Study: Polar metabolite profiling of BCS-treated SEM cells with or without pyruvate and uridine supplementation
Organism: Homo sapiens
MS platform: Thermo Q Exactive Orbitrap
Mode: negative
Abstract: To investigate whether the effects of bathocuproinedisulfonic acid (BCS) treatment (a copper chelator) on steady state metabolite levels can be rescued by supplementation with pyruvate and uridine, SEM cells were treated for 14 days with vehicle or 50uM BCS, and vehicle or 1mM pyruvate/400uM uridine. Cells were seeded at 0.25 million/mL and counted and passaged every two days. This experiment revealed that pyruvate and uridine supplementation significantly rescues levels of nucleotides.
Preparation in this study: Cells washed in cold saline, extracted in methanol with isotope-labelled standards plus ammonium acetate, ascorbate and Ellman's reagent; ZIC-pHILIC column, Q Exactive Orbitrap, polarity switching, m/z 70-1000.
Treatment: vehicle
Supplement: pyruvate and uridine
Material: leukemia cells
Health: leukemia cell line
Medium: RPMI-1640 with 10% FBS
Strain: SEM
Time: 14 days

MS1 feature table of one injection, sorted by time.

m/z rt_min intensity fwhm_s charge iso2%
460.960 9.49 9.7e4 8 - -
408.060 9.50 7.2e5 13 - -
257.981 9.50 6.0e5 3 - -
795.009 9.50 4.2e5 6 - -
254.991 9.50 2.8e5 6 - -
278.998 9.50 2.7e5 7 - -
407.063 9.50 2.1e5 15 - -
145.051 9.50 2.1e5 48 - -
327.033 9.50 1.8e5 16 - -
453.014 9.50 1.3e5 5 - -
390.997 9.50 1.2e5 4 - -
148.994 9.50 1.1e5 18 - -
605.020 9.50 1.1e5 7 - -
278.002 9.50 1.0e5 3 - -
432.975 9.50 1.0e5 7 - -
133.014 9.50 9.5e4 16 - -
313.037 9.50 9.1e4 6 - -
126.020 9.50 8.9e4 10 - -
291.008 9.50 8.8e4 12 - -
324.065 9.50 8.5e4 4 - -
335.964 9.50 8.4e4 6 - -
402.049 9.50 8.2e4 13 - -
343.029 9.50 7.8e4 19 - -
246.023 9.50 7.6e4 13 - -
295.885 9.50 6.6e4 4 - -
265.083 9.50 6.6e4 6 - -
589.026 9.52 7.2e5 7 1 7
237.124 9.52 1.5e5 11 - -
471.025 9.52 1.3e5 12 - -
102.020 9.52 1.1e5 30 - -
422.004 9.52 1.1e5 7 - -
317.032 9.52 9.1e4 6 - -
366.971 9.52 8.4e4 28 - -
607.035 9.52 8.0e4 7 - -
390.998 9.52 8.0e4 15 - -
424.043 9.52 8.0e4 10 - -
354.012 9.52 7.0e4 9 - -
88.004 9.55 3.6e5 241 - -
161.036 9.55 1.2e5 40 - -
169.087 9.55 1.0e5 27 - -
185.118 9.55 8.7e4 9 - -
298.047 9.55 7.2e4 21 - -
396.960 9.57 1.4e6 5 - -
218.030 9.57 7.2e5 51 - -
349.041 9.57 3.0e5 18 - -
390.048 9.57 2.6e5 12 - -
124.023 9.57 1.9e5 27 - -
277.144 9.57 1.6e5 39 - -
533.059 9.57 1.6e5 5 - -
191.011 9.57 1.6e5 12 - -
108.042 9.57 1.6e5 12 - -
197.977 9.57 1.5e5 15 - -
137.036 9.57 1.4e5 6 - -
390.997 9.57 1.2e5 10 - -
347.043 9.57 1.1e5 19 - -
362.993 9.57 1.1e5 30 - -
349.059 9.57 1.1e5 6 - -
406.043 9.57 1.0e5 15 - -
175.044 9.57 9.9e4 6 - -
302.052 9.57 9.8e4 9 - -
242.176 9.57 8.0e4 33 - -
144.111 9.57 7.7e4 9 - -
141.092 9.57 7.0e4 9 - -
306.055 9.57 6.6e4 6 - -
348.059 9.57 6.5e4 4 - -
104.035 9.60 6.4e5 12 - -
165.019 9.60 3.8e5 508 - -
187.098 9.60 1.3e5 28 - -
193.007 9.60 1.1e5 25 - -
72.993 9.60 1.0e5 13 - -
138.014 9.60 8.8e4 7 - -
86.025 9.60 8.5e4 24 - -
545.080 9.60 8.3e4 15 - -
131.071 9.60 8.1e4 6 - -
201.113 9.60 7.6e4 25 - -
321.001 9.60 7.0e4 6 - -
399.078 9.60 6.6e4 28 - -
257.981 9.62 1.5e6 9 1 19
364.991 9.62 1.2e6 6 1 9
570.998 9.62 8.0e5 4 1 -
260.992 9.62 1.8e5 3 - -
541.022 9.62 1.2e5 4 - -
276.987 9.62 1.2e5 7 - -
592.940 9.62 8.7e4 5 - -
372.038 9.62 8.7e4 10 - -
350.975 9.62 8.2e4 9 - -
319.048 9.62 6.8e4 12 - -
74.025 9.62 5.1e5 12 - -
425.086 9.62 1.4e5 4 - -
159.066 9.62 1.3e5 33 - -
423.039 9.62 1.1e5 12 - -
163.061 9.62 1.1e5 173 - -
184.002 9.62 1.0e5 10 - -
298.054 9.62 9.7e4 7 - -
183.103 9.62 8.5e4 24 - -
325.998 9.62 7.4e4 7 - -
316.084 9.62 7.0e4 9 - -
168.028 9.65 7.0e5 10 - -
174.964 9.65 4.3e5 7 - -
344.060 9.65 3.6e5 8 1 4
390.081 9.65 1.6e5 7 1 -
229.986 9.65 1.2e5 3 - -
294.083 9.65 1.2e5 7 - -
274.000 9.65 1.1e5 7 - -
375.001 9.65 8.4e4 6 - -
389.053 9.65 7.9e4 7 - -
113.035 9.65 7.6e4 6 - -
197.913 9.65 7.4e4 12 - -
100.040 9.65 7.3e4 12 - -
452.029 9.65 7.2e4 27 - -
265.020 9.65 6.6e4 7 - -
378.065 9.65 6.5e4 6 - -
129.023 9.65 6.5e4 6 - -
315.081 9.67 4.2e5 9 - -
323.062 9.67 2.2e5 24 - -
425.003 9.67 1.8e5 9 - -
232.082 9.67 1.4e5 9 - -
276.072 9.67 9.8e4 9 - -
152.060 9.67 1.6e6 10 - -
214.048 9.67 1.4e6 10 1 -
102.056 9.67 1.1e6 12 1 -
129.092 9.67 3.5e5 445 - -
147.043 9.67 2.6e5 9 - -
136.040 9.67 2.4e5 21 - -
353.054 9.67 1.6e5 12 - -
111.020 9.67 1.2e5 19 - -
398.058 9.67 1.1e5 34 - -
157.014 9.67 1.0e5 16 - -
116.035 9.67 9.8e4 24 - -
331.047 9.67 8.9e4 6 - -
228.996 9.67 8.7e4 6 - -
186.953 9.67 8.3e4 9 - -
127.076 9.67 7.8e4 10 - -
232.946 9.67 7.6e4 4 - -
335.042 9.67 6.7e4 4 - -
81.046 9.67 6.6e4 15 - -
388.032 9.69 9.9e4 15 - -
337.063 9.69 6.9e4 9 - -
213.981 9.70 4.9e5 36 - -
200.986 9.70 1.5e5 19 - -
146.091 9.70 1.2e5 12 - -
137.024 9.70 1.1e5 110 - -
157.051 9.70 9.4e4 25 - -
258.062 9.70 7.9e4 10 - -
294.179 9.70 7.6e4 24 - -
114.056 9.70 7.4e4 9 - -
172.062 9.70 7.4e4 7 - -
281.028 9.70 6.6e4 15 - -
101.024 9.72 1.5e6 7 - -
248.973 9.72 3.5e5 91 - -
380.047 9.72 2.4e5 18 - -
329.112 9.72 1.9e5 7 1 -
108.004 9.72 1.7e5 40 - -
185.969 9.72 1.3e5 22 - -
535.026 9.72 1.3e5 27 1 -
294.993 9.72 1.2e5 12 - -
197.994 9.72 1.2e5 16 - -
320.063 9.72 1.1e5 21 - -
164.035 9.72 8.0e4 18 - -
96.009 9.72 7.9e4 6 - -
109.041 9.72 7.3e4 18 - -
330.047 9.72 6.6e4 13 - -
435.078 9.75 5.6e5 15 1 7
197.996 9.75 1.7e5 21 - -
350.073 9.75 9.5e4 7 - -
358.091 9.75 7.5e4 10 - -
261.073 9.77 8.3e4 12 - -
130.051 9.77 4.6e5 9 - -
550.117 9.77 2.5e5 12 - -
114.019 9.77 1.8e5 24 - -
93.001 9.77 9.7e4 18 - -
199.098 9.77 8.6e4 28 - -
152.035 9.77 7.5e4 28 - -
123.015 9.77 6.9e4 10 - -
177.092 9.77 6.8e4 6 - -
78.959 9.80 6.2e5 6 - -
154.027 9.80 4.3e5 13 - -
157.087 9.80 1.9e5 514 - -
337.041 9.80 1.2e5 6 - -
156.030 9.80 8.3e4 15 - -
163.113 9.80 7.0e4 15 - -
337.094 9.80 7.0e4 5 - -
233.030 9.80 6.8e4 11 - -
280.035 9.82 1.6e5 8 - -
168.043 9.82 9.8e5 12 - -
257.981 9.82 9.3e5 3 - -
359.043 9.82 5.2e5 4 - -
175.018 9.82 4.5e5 9 - -
351.057 9.82 3.3e5 4 - -
134.047 9.82 2.7e5 13 - -
534.122 9.82 2.6e5 4 - -
218.035 9.82 2.6e5 10 - -
228.064 9.82 1.8e5 6 - -
98.025 9.82 1.7e5 95 - -
88.040 9.82 1.7e5 19 - -
259.985 9.82 1.7e5 4 - -
234.025 9.82 1.5e5 7 - -
373.039 9.82 1.4e5 4 - -
226.049 9.82 7.8e4 8 - -
302.051 9.82 7.7e4 6 - -
141.092 9.82 7.5e4 18 - -
269.248 9.82 7.4e4 3 - -
167.036 9.82 6.4e4 13 - -
75.009 9.85 1.4e6 28 - -
137.041 9.85 1.3e6 9 - -
121.029 9.85 7.7e5 64 - -
122.985 9.85 3.4e5 15 - -
374.086 9.85 3.1e5 20 - -
152.012 9.85 2.2e5 15 - -
242.080 9.85 2.1e5 13 - -
133.033 9.85 1.3e5 9 - -
229.958 9.85 9.7e4 23 - -
220.032 9.85 7.6e4 7 - -
312.085 9.85 7.1e4 15 - -
160.061 9.85 7.0e4 7 - -
143.035 9.85 6.9e4 12 - -
183.062 9.87 1.7e5 13 - -
95.962 9.87 1.4e5 12 - -
749.184 9.87 1.1e5 12 - -
249.170 9.87 7.5e4 9 - -
281.248 9.89 4.8e5 3 1 -
568.130 9.89 1.1e5 18 - -
112.988 9.90 5.6e5 6 - -
392.095 9.90 1.5e5 21 - -
184.038 9.90 9.4e4 10 - -
126.020 9.90 8.4e4 18 - -
153.990 9.90 6.9e4 10 - -
686.125 9.92 5.3e5 12 1 12
566.114 9.92 2.5e5 23 - -
300.049 9.92 1.4e5 11 - -
72.993 9.92 9.2e4 10 - -
118.041 9.92 9.2e4 30 - -
369.004 9.92 9.0e4 12 - -
197.974 9.92 7.2e4 12 - -
234.158 9.92 6.9e4 6 - -
170.995 9.92 6.7e4 6 - -
306.985 9.95 1.5e6 4 - -
393.048 9.95 1.4e6 6 - -
364.991 9.95 1.2e6 3 1 -
128.035 9.95 1.1e6 30 - -
123.999 9.95 7.3e5 37 - -
71.014 9.95 5.8e5 13 - -
175.017 9.95 5.1e5 6 - -
175.031 9.95 4.6e5 7 - -
374.041 9.95 4.3e5 6 - -
351.057 9.95 4.0e5 6 - -
138.986 9.95 2.9e5 7 - -
251.023 9.95 2.0e5 10 - -
197.977 9.95 2.0e5 21 - -
473.080 9.95 1.8e5 10 1 -
197.996 9.95 1.8e5 15 - -
174.963 9.95 1.5e5 10 - -
274.000 9.95 1.3e5 5 - -
689.129 9.95 1.3e5 9 1 -
260.992 9.95 1.1e5 4 - -
308.981 9.95 9.2e4 7 - -
198.060 9.95 9.0e4 42 - -
364.069 9.95 8.8e4 9 - -
229.976 9.95 8.7e4 6 - -
383.063 9.95 8.5e4 7 - -
226.083 9.95 8.4e4 9 - -
526.038 9.95 8.3e4 12 - -
424.054 9.95 7.9e4 7 - -
319.040 9.95 7.5e4 6 - -
135.971 9.95 7.0e4 7 - -
461.075 9.95 7.0e4 10 - -
307.065 9.97 1.3e6 10 1 5
112.988 9.97 6.0e5 16 - -
392.052 9.97 2.6e5 7 - -
193.035 9.97 1.2e5 12 - -
201.021 9.97 1.2e5 7 - -
153.990 9.97 1.1e5 9 - -
197.057 9.97 1.0e5 10 - -
213.186 9.97 9.5e4 30 - -
129.013 9.97 9.0e4 6 - -
197.913 9.97 7.6e4 18 - -
249.061 9.97 7.5e4 16 - -
489.075 9.97 6.9e4 11 - -
306.056 10.00 3.5e5 10 - -
191.010 10.00 2.2e5 10 - -
191.027 10.00 1.7e5 12 - -
129.024 10.00 1.1e5 6 - -
201.981 10.00 1.1e5 81 - -
567.116 10.00 8.1e4 18 - -
267.072 10.00 8.1e4 10 - -
509.057 10.00 7.6e4 12 - -
183.103 10.00 7.4e4 7 - -
142.051 10.00 7.2e4 9 - -
130.023 10.02 1.4e6 10 - -
117.019 10.02 1.2e6 12 - -
171.006 10.02 7.6e5 10 - -
525.036 10.02 2.4e5 13 - -
147.024 10.02 1.8e5 9 - -
300.036 10.02 9.6e4 18 - -
191.089 10.02 9.3e4 9 - -
147.077 10.02 8.6e4 9 - -
125.024 10.02 7.2e4 10 - -
431.076 10.04 7.1e5 16 - -
71.014 10.05 7.9e5 6 - -
127.999 10.05 4.2e5 52 - -
363.034 10.05 2.3e5 10 1 -
381.047 10.05 1.5e5 18 - -
129.024 10.05 1.5e5 9 - -
165.060 10.05 6.8e4 9 - -
291.160 10.05 6.6e4 9 - -
75.009 10.07 1.2e6 6 - -
475.066 10.07 7.0e5 14 1 -
88.012 10.07 3.4e5 18 - -
191.010 10.07 3.0e5 12 - -
584.124 10.07 2.9e5 21 1 -
191.028 10.07 2.8e5 15 - -
166.044 10.07 2.4e5 28 - -
413.066 10.07 1.5e5 15 - -
432.079 10.07 1.4e5 15 - -
216.020 10.07 1.1e5 24 - -
146.982 10.07 1.0e5 9 - -
717.066 10.07 9.1e4 7 - -
457.056 10.07 8.6e4 15 - -
102.019 10.07 8.1e4 9 - -
365.084 10.07 8.1e4 15 - -
318.047 10.07 7.4e4 16 - -
201.113 10.07 6.9e4 12 - -
164.056 10.10 7.6e5 22 - -
403.062 10.10 2.5e5 19 1 -
339.057 10.10 1.9e5 10 1 -
143.071 10.10 1.9e5 509 - -
208.046 10.10 1.5e5 21 - -
539.001 10.10 1.4e5 15 - -
521.992 10.10 1.1e5 10 - -
200.020 10.10 1.0e5 45 - -
510.074 10.10 9.6e4 9 1 -
89.013 10.10 7.8e4 18 - -
149.034 10.12 4.3e5 19 - -
405.029 10.12 2.2e5 18 - -
361.040 10.12 1.6e5 15 - -
602.135 10.12 1.3e5 16 - -
213.001 10.12 1.0e5 16 - -
251.017 10.12 9.8e4 13 - -
505.061 10.14 1.6e5 3 - -
210.034 10.14 1.1e6 21 1 -
425.003 10.14 6.9e5 20 1 -
130.998 10.14 4.8e5 21 - -
520.990 10.14 3.9e5 12 - -
441.049 10.14 3.4e5 15 1 -
502.980 10.14 2.7e5 15 1 -
364.056 10.14 2.0e5 10 - -
617.033 10.14 1.9e5 8 1 27
343.029 10.14 1.9e5 16 - -
599.019 10.14 1.7e5 10 1 -
281.028 10.14 1.5e5 15 - -
157.051 10.14 1.2e5 64 - -
487.021 10.14 1.1e5 16 - -
444.016 10.14 1.0e5 19 - -
399.981 10.14 1.0e5 9 1 -
430.062 10.14 9.6e4 9 - -
235.027 10.14 8.8e4 12 - -
487.100 10.14 8.6e4 9 - -
127.076 10.14 7.5e4 13 - -
275.041 10.14 6.8e4 19 - -
250.986 10.14 6.5e4 10 - -
294.993 10.16 1.2e5 27 - -
390.036 10.17 1.4e6 21 - -
83.014 10.17 1.3e6 25 - -
71.014 10.17 9.6e5 7 - -
365.053 10.17 7.3e5 9 - -
347.043 10.17 5.0e5 9 1 -
423.039 10.17 4.7e5 16 - -
183.971 10.17 2.7e5 16 - -
152.981 10.17 2.6e5 25 - -
100.012 10.17 1.9e5 24 - -
346.047 10.17 1.5e5 7 - -
177.040 10.17 1.0e5 47 - -
346.056 10.17 1.0e5 8 - -
441.069 10.17 8.4e4 19 - -
377.017 10.17 8.2e4 21 - -
208.986 10.17 8.1e4 44 - -
204.999 10.17 7.5e4 19 - -
393.049 10.19 8.7e5 13 1 -
146.046 10.19 8.1e5 6 - -
368.055 10.19 6.9e5 3 - -
177.029 10.19 6.6e5 6 - -
257.981 10.19 5.4e5 3 1 15
119.035 10.19 5.4e5 28 - -
364.991 10.19 4.4e5 3 1 -
175.033 10.19 3.7e5 6 - -
217.016 10.19 3.4e5 25 - -
175.031 10.19 2.5e5 6 - -
227.961 10.19 2.3e5 10 - -
197.977 10.19 1.9e5 21 - -
376.041 10.19 1.5e5 3 - -
320.062 10.19 1.5e5 3 - -
96.977 10.19 1.4e5 103 - -
601.071 10.19 1.1e5 12 - -
323.062 10.19 7.7e4 4 - -
173.026 10.19 7.6e4 10 - -
103.040 10.19 7.4e4 25 - -
464.991 10.19 7.2e4 7 - -
139.003 10.19 7.1e4 12 - -
217.035 10.19 6.9e4 6 - -
381.013 10.21 7.4e4 8 - -
